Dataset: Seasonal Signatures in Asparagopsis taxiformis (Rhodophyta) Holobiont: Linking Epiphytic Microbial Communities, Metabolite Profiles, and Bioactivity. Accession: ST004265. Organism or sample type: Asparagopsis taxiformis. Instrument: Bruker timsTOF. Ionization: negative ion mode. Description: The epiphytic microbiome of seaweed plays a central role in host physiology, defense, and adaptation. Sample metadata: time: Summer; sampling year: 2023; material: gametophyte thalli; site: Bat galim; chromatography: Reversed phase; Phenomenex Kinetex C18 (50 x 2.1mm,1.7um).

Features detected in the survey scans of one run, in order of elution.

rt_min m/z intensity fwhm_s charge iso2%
10.28 734.310 1.7e3 7 - -
10.31 585.224 2.4e3 66 - -
10.31 696.526 2.3e3 7 - -
10.31 221.155 1.6e3 69 - -
10.31 126.922 1.5e3 20 - -
10.31 590.492 1.4e3 15 - -
10.34 554.516 2.7e3 13 - -
10.37 850.510 1.3e3 20 - -
10.40 887.573 1.9e3 19 - -
10.40 561.449 1.9e3 13 - -
10.43 428.841 3.1e3 13 - -
10.43 697.654 2.3e3 13 1 -
10.43 655.424 2.2e3 17 - -
10.43 973.420 1.5e3 8 - -
10.46 855.545 1.6e3 13 - -
10.50 755.449 2.8e3 17 - -
10.50 391.022 2.7e3 11 - -
10.50 619.377 2.3e3 8 - -
10.50 311.118 2.2e3 80 - -
10.50 476.277 2.2e3 19 - -
10.50 332.294 2.2e3 38 - -
10.50 496.283 1.9e3 15 - -
10.53 677.281 1.8e3 13 - -
10.53 405.037 1.7e3 8 - -
10.53 100.934 1.7e3 41 - -
10.53 935.441 1.7e3 13 - -
10.53 556.306 1.7e3 9 - -
10.53 517.287 1.5e3 30 - -
10.53 678.278 1.4e3 17 - -
10.53 279.233 1.4e3 19 - -
10.56 597.898 1.6e3 11 - -
10.59 264.820 2.8e3 109 - -
10.59 564.464 2.2e3 11 - -
10.59 1081.499 2.1e3 13 - -
10.59 174.077 1.2e3 9 - -
10.62 172.911 2.4e3 91 - -
10.62 487.366 1.6e3 28 - -
10.62 649.310 1.1e3 11 - -
10.65 450.853 2.6e3 9 - -
10.65 570.510 1.5e3 8 - -
10.68 734.310 3.1e3 17 - -
10.68 1002.352 2.9e3 32 1 69
10.68 328.286 2.6e3 9 - -
10.68 724.457 2.6e3 81 - -
10.68 966.375 2.2e3 34 1 -
10.68 367.163 2.2e3 114 - -
10.68 582.360 2.2e3 78 - -
10.68 467.233 1.7e3 63 - -
10.68 645.514 1.5e3 45 - -
10.72 841.568 2.9e3 15 - -
10.72 835.521 2.7e3 7 - -
10.72 695.428 2.4e3 7 - -
10.72 1026.396 2.2e3 30 1 -
10.72 808.530 2.2e3 21 - -
10.72 611.384 2.0e3 43 - -
10.72 967.341 1.9e3 13 - -
10.72 854.534 1.6e3 19 - -
10.72 421.833 1.1e3 13 - -
10.72 117.929 1.1e3 13 - -
10.75 196.911 3.2e3 69 - -
10.75 732.296 3.2e3 7 - -
10.75 789.572 2.6e3 21 - -
10.75 344.281 2.5e3 9 - -
10.75 411.170 2.0e3 123 - -
10.75 691.288 1.8e3 28 - -
10.75 646.509 1.5e3 28 - -
10.75 277.184 1.2e3 17 - -
10.78 679.276 2.9e3 109 - -
10.78 788.673 2.9e3 66 - -
10.78 1012.380 2.8e3 36 1 46
10.78 725.454 1.9e3 65 - -
10.78 967.445 1.9e3 13 - -
10.78 187.877 1.7e3 28 - -
10.78 237.099 1.6e3 64 - -
10.78 761.618 1.3e3 15 - -
10.81 561.438 2.2e3 48 - -
10.81 1013.606 2.0e3 11 - -
10.81 1027.622 1.9e3 8 - -
10.81 598.462 1.8e3 7 - -
10.81 869.559 1.7e3 28 - -
10.81 776.558 1.6e3 13 - -
10.81 834.679 1.5e3 32 - -
10.81 531.374 1.5e3 47 - -
10.84 479.306 3.1e3 56 1 -
10.84 467.411 2.5e3 23 - -
10.84 935.408 2.4e3 8 - -
10.84 1039.466 2.2e3 15 - -
10.84 1025.451 2.0e3 15 - -
10.84 789.535 1.6e3 8 - -
10.84 129.056 1.5e3 54 - -
10.84 605.446 1.5e3 17 - -
10.87 172.958 3.0e3 43 - -
10.87 357.320 2.5e3 58 - -
10.87 773.635 1.7e3 30 - -
10.87 699.413 1.4e3 21 - -
10.87 124.925 1.4e3 13 - -
10.90 737.470 2.9e3 46 1 -
10.90 299.045 2.5e3 97 - -
10.90 737.443 2.5e3 25 - -
10.90 730.629 2.0e3 55 - -
